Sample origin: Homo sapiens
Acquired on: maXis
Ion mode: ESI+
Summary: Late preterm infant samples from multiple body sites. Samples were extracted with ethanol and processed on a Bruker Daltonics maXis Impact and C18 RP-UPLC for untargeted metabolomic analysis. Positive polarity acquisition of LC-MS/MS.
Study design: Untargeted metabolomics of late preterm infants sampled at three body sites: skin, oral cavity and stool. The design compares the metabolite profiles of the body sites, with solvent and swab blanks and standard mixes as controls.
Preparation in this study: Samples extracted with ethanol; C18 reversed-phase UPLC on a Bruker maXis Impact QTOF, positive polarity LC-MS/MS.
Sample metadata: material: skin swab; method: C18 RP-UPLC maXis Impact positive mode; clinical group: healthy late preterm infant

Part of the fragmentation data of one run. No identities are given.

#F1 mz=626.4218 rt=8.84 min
(540.0142, 2.2); (541.0143, 7.8); (542.0190, 2.6); (559.0291, 3.3); (560.0325, 2.6); (622.0344, 3.7); (623.0428, 100.0); (623.3846, 2.6); (624.0455, 32.0); (626.4219, 23.9)

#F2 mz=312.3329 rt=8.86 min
(88.0773, 9.5); (105.0356, 17.0); (115.9688, 3.4); (149.0622, 64.8); (312.3309, 100.0)

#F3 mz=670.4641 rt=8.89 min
(197.0111, 3.4); (325.2015, 3.6); (365.1406, 5.3); (366.1490, 2.1); (407.2086, 2.2); (459.3272, 1.7); (563.3879, 1.7); (667.4150, 6.0); (668.4149, 2.7); (670.4643, 100.0)

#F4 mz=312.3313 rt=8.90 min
(105.0361, 19.8); (116.9733, 13.0); (118.9662, 5.1); (135.0818, 8.0); (139.9910, 4.8); (149.0619, 100.0); (150.0692, 6.4); (161.0984, 4.1); (312.3321, 44.4)

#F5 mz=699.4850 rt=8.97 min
(117.0943, 1.2); (233.1766, 1.3); (337.1098, 1.0); (389.2578, 1.1); (447.3046, 1.2); (459.3309, 1.2); (505.3467, 1.1); (563.3837, 1.3); (679.4662, 1.2); (699.4845, 100.0)

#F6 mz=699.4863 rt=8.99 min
(117.0936, 0.9); (389.2582, 0.9); (447.2974, 1.4); (505.3427, 1.5); (563.3821, 1.2); (621.4227, 1.0); (622.4233, 0.7); (679.4692, 0.7); (696.4507, 0.7); (699.4857, 100.0)

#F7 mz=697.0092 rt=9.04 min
(117.0919, 54.3); (186.1268, 46.3); (384.3314, 100.0); (389.2577, 50.2); (401.3557, 43.7); (447.3004, 43.1); (563.3898, 62.5); (621.4282, 42.4); (679.4606, 38.4); (694.4736, 49.6)

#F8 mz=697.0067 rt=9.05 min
(117.0922, 10.7); (175.1381, 8.6); (384.3295, 100.0); (385.3388, 14.7); (401.3602, 49.0); (447.2976, 16.7); (563.3690, 8.8); (665.6008, 33.1); (679.4780, 9.1); (693.4756, 14.6)

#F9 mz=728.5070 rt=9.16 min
(117.0932, 1.4); (175.1355, 1.4); (184.0783, 2.0); (724.9807, 2.0); (725.4975, 9.5); (725.8392, 11.2); (726.1746, 8.0); (726.5073, 5.3); (726.8439, 2.3); (728.5064, 100.0)

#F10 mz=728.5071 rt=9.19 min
(184.0773, 1.8); (186.1258, 1.2); (447.2987, 1.4); (505.3449, 1.4); (563.3835, 1.2); (725.5043, 6.8); (725.8412, 7.4); (726.1736, 4.4); (726.5103, 2.8); (728.5065, 100.0)

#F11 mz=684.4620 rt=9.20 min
(337.1053, 4.6); (366.1451, 10.2); (367.1433, 4.6); (381.3899, 21.4); (645.6380, 11.2); (646.6385, 8.3); (661.9655, 4.6); (680.9556, 7.1); (681.4509, 6.1); (684.4618, 100.0)

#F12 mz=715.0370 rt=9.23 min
(115.0780, 42.2); (117.0929, 76.9); (175.1348, 62.1); (186.1275, 40.8); (389.2564, 89.2); (447.2991, 100.0); (505.3442, 78.7); (563.3878, 59.5); (621.4276, 70.0); (679.4672, 47.4)

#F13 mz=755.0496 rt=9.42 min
(175.1350, 44.2); (184.0731, 94.6); (186.1268, 42.6); (233.1783, 45.3); (389.2541, 56.7); (447.2985, 100.0); (505.3401, 54.1); (563.3856, 59.0); (679.4667, 50.5); (680.4680, 43.1)

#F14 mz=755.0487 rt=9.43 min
(117.0919, 35.2); (157.1063, 43.1); (184.0752, 100.0); (233.1786, 36.7); (389.2557, 77.6); (447.2987, 52.1); (505.3375, 57.2); (563.3865, 63.0); (621.4254, 39.3); (679.4734, 30.4)

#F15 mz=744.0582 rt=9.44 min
(115.0775, 56.4); (117.0932, 89.2); (175.1352, 50.8); (233.1769, 45.9); (389.2565, 95.9); (447.2968, 100.0); (505.3398, 65.5); (563.3814, 74.4); (621.4249, 68.7); (679.4698, 46.3)

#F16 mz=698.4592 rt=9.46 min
(87.0469, 6.1); (101.0646, 3.4); (115.0766, 3.8); (227.1306, 6.8); (337.1121, 4.1); (384.3295, 7.9); (665.6025, 3.7); (675.4586, 6.2); (675.9514, 5.7); (698.4568, 100.0)

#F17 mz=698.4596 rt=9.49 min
(87.0452, 4.5); (117.0915, 6.0); (337.1203, 4.7); (384.3286, 10.9); (385.3365, 4.4); (397.2202, 4.2); (675.4481, 6.8); (675.9439, 4.5); (698.4595, 100.0)

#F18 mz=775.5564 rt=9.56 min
(117.0932, 79.1); (175.1360, 60.7); (233.1786, 45.6); (389.2538, 97.9); (447.2974, 100.0); (505.3403, 94.9); (563.3823, 84.3); (621.4242, 67.6); (679.4696, 68.5); (737.5063, 53.5)

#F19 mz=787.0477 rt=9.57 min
(117.0929, 1.1); (186.1270, 1.6); (389.2541, 1.3); (447.3025, 1.3); (505.3409, 1.6); (563.3787, 1.2); (621.4261, 1.3); (737.5158, 1.1); (785.5396, 5.8); (787.0483, 100.0)

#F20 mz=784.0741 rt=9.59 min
(117.0925, 87.2); (157.1243, 50.9); (175.1362, 82.7); (186.1277, 81.8); (389.2554, 80.3); (447.2984, 83.1); (505.3372, 65.5); (563.3840, 100.0); (621.4204, 75.4); (737.5093, 58.6)

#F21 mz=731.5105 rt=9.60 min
(87.0446, 7.0); (108.0872, 13.7); (117.0926, 12.2); (137.1063, 6.4); (175.1333, 7.1); (184.0757, 100.0); (233.1742, 6.1); (727.9805, 46.4); (728.4799, 39.4); (728.9830, 12.9)

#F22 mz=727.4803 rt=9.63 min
(108.0886, 13.2); (117.0936, 10.6); (233.1777, 6.0); (447.2982, 8.2); (621.4195, 5.4); (704.4746, 7.6); (704.9949, 6.9); (725.5023, 35.8); (725.8365, 45.8); (727.4790, 100.0)

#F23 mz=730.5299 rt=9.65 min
(108.0868, 13.0); (115.0780, 6.1); (117.0922, 14.6); (175.1372, 7.3); (184.0755, 76.1); (233.1789, 7.8); (727.4796, 100.0); (727.9812, 80.0); (728.4843, 46.7); (728.9868, 15.0)

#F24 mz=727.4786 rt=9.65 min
(108.0853, 16.7); (117.0932, 15.0); (137.1097, 15.0); (157.1221, 6.9); (175.1334, 6.8); (447.2996, 6.4); (621.4234, 6.6); (725.5029, 50.9); (725.8345, 54.2); (727.4770, 100.0)

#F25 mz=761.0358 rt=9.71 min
(87.0460, 36.4); (108.0878, 21.9); (115.0799, 16.5); (117.0938, 25.2); (157.1236, 18.6); (175.1372, 19.2); (184.0744, 100.0); (233.1790, 16.7); (417.2490, 16.2); (757.5168, 13.5)

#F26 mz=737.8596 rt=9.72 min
(184.0745, 100.0); (185.0776, 8.6); (380.2535, 8.9); (389.2558, 10.9); (409.2689, 18.7); (438.2924, 17.0); (467.3222, 11.6); (496.3388, 11.6); (525.3616, 8.4); (734.5747, 10.7)

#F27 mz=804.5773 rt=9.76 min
(117.0922, 56.0); (157.1046, 33.4); (175.1348, 47.1); (389.2555, 67.7); (447.2974, 100.0); (505.3399, 73.9); (563.3804, 52.4); (621.4221, 50.2); (679.4670, 54.3); (737.5098, 35.4)

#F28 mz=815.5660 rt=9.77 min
(157.1060, 1.0); (175.1337, 1.1); (186.1258, 1.6); (389.2553, 1.4); (447.2992, 1.9); (505.3377, 1.3); (563.3813, 1.6); (621.4255, 1.6); (679.4633, 1.3); (815.5677, 100.0)

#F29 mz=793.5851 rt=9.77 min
(87.0465, 28.9); (99.0833, 24.5); (108.0870, 68.2); (115.0777, 35.1); (117.0932, 100.0); (137.1084, 24.0); (157.1238, 44.8); (166.1291, 25.3); (175.1337, 85.2); (233.1768, 37.7)

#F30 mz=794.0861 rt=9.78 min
(87.0463, 24.1); (99.0808, 37.5); (108.0873, 75.3); (115.0766, 58.7); (117.0933, 100.0); (137.1083, 35.4); (157.1233, 40.6); (166.1286, 15.7); (175.1352, 69.7); (233.1764, 39.7)

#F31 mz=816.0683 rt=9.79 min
(175.1353, 1.1); (186.1251, 1.4); (389.2579, 1.0); (447.2983, 1.6); (505.3418, 1.7); (563.3833, 1.9); (621.4246, 1.3); (679.4618, 1.1); (814.5588, 11.0); (816.0688, 100.0)

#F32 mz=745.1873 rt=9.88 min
(115.0759, 2.6); (117.0928, 4.0); (337.1143, 2.8); (380.2450, 2.7); (389.2520, 5.0); (409.2768, 4.3); (467.3251, 3.3); (496.3350, 2.9); (525.8538, 3.2); (745.1868, 100.0)

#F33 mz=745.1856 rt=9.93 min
(175.1361, 3.5); (232.1154, 2.4); (262.2540, 4.6); (438.7894, 2.3); (447.2984, 2.9); (467.3196, 3.3); (496.3208, 2.6); (554.3840, 2.7); (737.5104, 2.9); (745.1833, 100.0)

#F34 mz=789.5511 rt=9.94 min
(87.0467, 15.0); (108.0895, 8.3); (115.0783, 9.9); (117.0963, 10.9); (175.1346, 12.3); (233.1755, 6.9); (785.5165, 20.5); (786.0231, 100.0); (786.5201, 49.6); (787.0190, 19.2)

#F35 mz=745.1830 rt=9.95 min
(262.2581, 3.6); (337.1076, 3.1); (438.2957, 2.6); (447.2947, 2.8); (467.3065, 3.4); (496.3321, 2.9); (496.8357, 2.6); (554.3738, 2.7); (621.4274, 2.8); (745.1854, 100.0)

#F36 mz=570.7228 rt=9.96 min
(174.0722, 8.0); (203.0995, 2.6); (204.0956, 5.4); (247.0484, 3.2); (249.0658, 3.9); (262.1369, 3.2); (337.1111, 3.5); (365.1415, 2.7); (423.1884, 2.5); (570.7221, 100.0)

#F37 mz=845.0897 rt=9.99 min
(175.1347, 1.5); (186.1266, 1.1); (389.2585, 2.2); (447.2928, 1.6); (505.3381, 1.5); (563.3891, 1.3); (621.4263, 1.6); (679.4633, 1.2); (843.5800, 11.6); (845.0900, 100.0)

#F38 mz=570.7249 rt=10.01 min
(155.0842, 2.0); (174.0736, 7.7); (175.0710, 4.8); (203.0935, 4.8); (232.1147, 3.4); (251.0654, 2.8); (261.1370, 2.1); (365.1416, 2.2); (563.3847, 2.3); (570.7222, 100.0)

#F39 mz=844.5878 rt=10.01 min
(117.0924, 2.0); (175.1349, 1.2); (389.2551, 1.2); (447.2857, 1.4); (505.3433, 2.5); (561.3648, 0.9); (621.4207, 1.6); (679.4654, 1.0); (737.5046, 1.7); (844.5874, 100.0)

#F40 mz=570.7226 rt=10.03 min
(174.0734, 2.2); (203.0937, 2.1); (204.0902, 3.3); (209.0308, 2.5); (232.1187, 5.2); (233.1141, 2.8); (249.0692, 4.2); (261.1362, 2.2); (365.1503, 2.0); (570.7234, 100.0)

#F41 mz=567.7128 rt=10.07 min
(174.0755, 83.8); (203.0943, 39.4); (247.0487, 28.6); (249.0680, 38.4); (282.2812, 100.0); (307.1095, 29.5); (310.3155, 61.3); (311.3173, 46.7); (565.3185, 29.2)

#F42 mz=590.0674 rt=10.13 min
(171.1018, 4.5); (232.1177, 5.7); (310.3164, 5.2); (337.1054, 5.5); (505.3401, 5.6); (590.0690, 100.0)

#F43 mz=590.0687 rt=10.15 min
(115.0772, 1.7); (174.0728, 2.8); (175.0722, 2.7); (204.0807, 1.6); (232.1152, 2.0); (249.0627, 3.5); (331.2065, 1.7); (389.2506, 1.7); (447.2940, 2.1); (590.0685, 100.0)

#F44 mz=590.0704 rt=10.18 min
(174.0734, 2.3); (175.0734, 1.7); (203.0935, 2.8); (204.0924, 2.1); (232.1145, 1.7); (389.2541, 1.7); (438.2919, 2.0); (447.3009, 1.9); (563.3828, 2.2); (590.0699, 100.0)

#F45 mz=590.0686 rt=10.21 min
(174.0737, 2.9); (175.0720, 1.9); (203.0947, 2.4); (204.0911, 2.1); (233.1168, 1.4); (249.0651, 1.9); (307.1068, 2.3); (447.3011, 2.0); (505.3371, 1.6); (590.0692, 100.0)

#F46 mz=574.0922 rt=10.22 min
(108.0871, 100.0); (115.0768, 42.5); (117.0936, 66.2); (157.1239, 46.5); (175.1351, 55.2); (233.1775, 30.0); (389.2544, 62.3); (447.2973, 76.1); (505.3365, 66.1); (563.3813, 46.9)

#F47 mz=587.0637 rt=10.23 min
(117.0920, 36.2); (155.0801, 73.2); (174.0747, 50.8); (203.0952, 100.0); (204.0889, 43.2); (232.1155, 64.0); (389.2558, 37.6); (438.2797, 31.9); (505.3388, 36.8); (558.0251, 50.0)

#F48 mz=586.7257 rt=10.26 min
(155.0783, 49.0); (174.0749, 96.0); (175.0712, 54.6); (203.0918, 82.0); (204.0922, 47.1); (380.7502, 46.9); (389.2521, 75.2); (409.7748, 51.3); (447.2924, 100.0); (558.0202, 61.1)

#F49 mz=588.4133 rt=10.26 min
(174.0724, 76.1); (175.0715, 89.8); (203.0954, 65.9); (204.0926, 55.7); (232.1149, 97.7); (249.0635, 78.8); (261.1384, 100.0); (389.2560, 92.4); (447.2955, 63.6); (558.0266, 97.7)

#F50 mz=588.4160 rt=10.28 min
(155.0813, 43.8); (174.0742, 59.7); (175.0695, 39.9); (203.0936, 45.9); (204.0903, 49.1); (232.1176, 95.8); (233.1120, 47.0); (249.0628, 60.1); (389.2526, 44.2); (558.0197, 100.0)

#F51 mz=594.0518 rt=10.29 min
(117.0937, 4.1); (247.0510, 3.9); (365.1457, 5.0); (447.3010, 5.0); (448.3071, 3.9); (590.0710, 7.3); (590.4031, 27.7); (590.7378, 100.0); (591.0720, 59.0); (591.4014, 14.2)

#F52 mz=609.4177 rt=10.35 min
(155.0834, 3.4); (174.0807, 2.1); (203.0870, 2.2); (204.0886, 2.2); (313.2017, 2.1); (389.2567, 2.3); (447.2927, 3.4); (563.3867, 3.0); (564.3938, 2.2); (609.4167, 100.0)

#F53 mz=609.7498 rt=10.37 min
(117.0907, 2.5); (174.0706, 1.8); (175.0695, 1.9); (203.0943, 1.5); (232.1119, 1.7); (233.1148, 1.5); (247.0505, 1.5); (389.2429, 1.7); (563.3751, 2.7); (609.7511, 100.0)

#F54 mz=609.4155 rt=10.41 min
(174.0735, 3.3); (175.0679, 1.7); (203.0974, 2.7); (232.1197, 2.6); (249.0647, 1.6); (261.1341, 1.8); (389.2504, 2.0); (447.3011, 2.2); (563.3809, 1.4); (609.4159, 100.0)

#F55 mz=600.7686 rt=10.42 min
(117.0922, 53.2); (313.2023, 39.8); (380.2484, 79.7); (389.2544, 87.8); (409.2687, 73.5); (438.2915, 100.0); (447.2967, 85.4); (467.3120, 57.3); (496.3352, 46.0); (505.3376, 46.3)

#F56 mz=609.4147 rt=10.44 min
(174.0726, 2.2); (175.0726, 1.8); (203.0944, 2.5); (232.1142, 2.7); (249.0647, 2.1); (389.2531, 2.3); (447.2962, 2.4); (505.3376, 2.8); (563.3834, 1.7); (609.4165, 100.0)

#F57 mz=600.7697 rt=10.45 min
(331.2130, 39.0); (380.2493, 60.1); (389.2543, 76.2); (409.2708, 73.6); (438.2887, 81.9); (447.2970, 100.0); (467.3130, 72.9); (496.3338, 48.1); (505.3351, 57.3); (563.3841, 37.1)

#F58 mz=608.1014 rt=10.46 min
(155.0794, 69.2); (174.0738, 100.0); (203.0931, 65.0); (204.0944, 45.9); (232.1179, 70.8); (261.1362, 67.4); (389.2506, 50.7); (409.2650, 36.5); (447.2941, 45.4); (467.3108, 31.6)

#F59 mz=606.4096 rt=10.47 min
(117.0935, 48.2); (155.0788, 58.6); (174.0728, 100.0); (203.0941, 86.7); (232.1151, 60.1); (249.0646, 49.7); (389.2540, 67.9); (409.2709, 51.1); (447.2941, 79.1); (505.3377, 70.5)

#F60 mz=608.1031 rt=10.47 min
(117.0913, 31.6); (174.0739, 69.2); (203.0933, 100.0); (204.0931, 31.3); (232.1162, 53.6); (261.1317, 36.1); (380.2455, 33.6); (447.2944, 39.1); (505.3326, 50.9); (563.3813, 31.3)
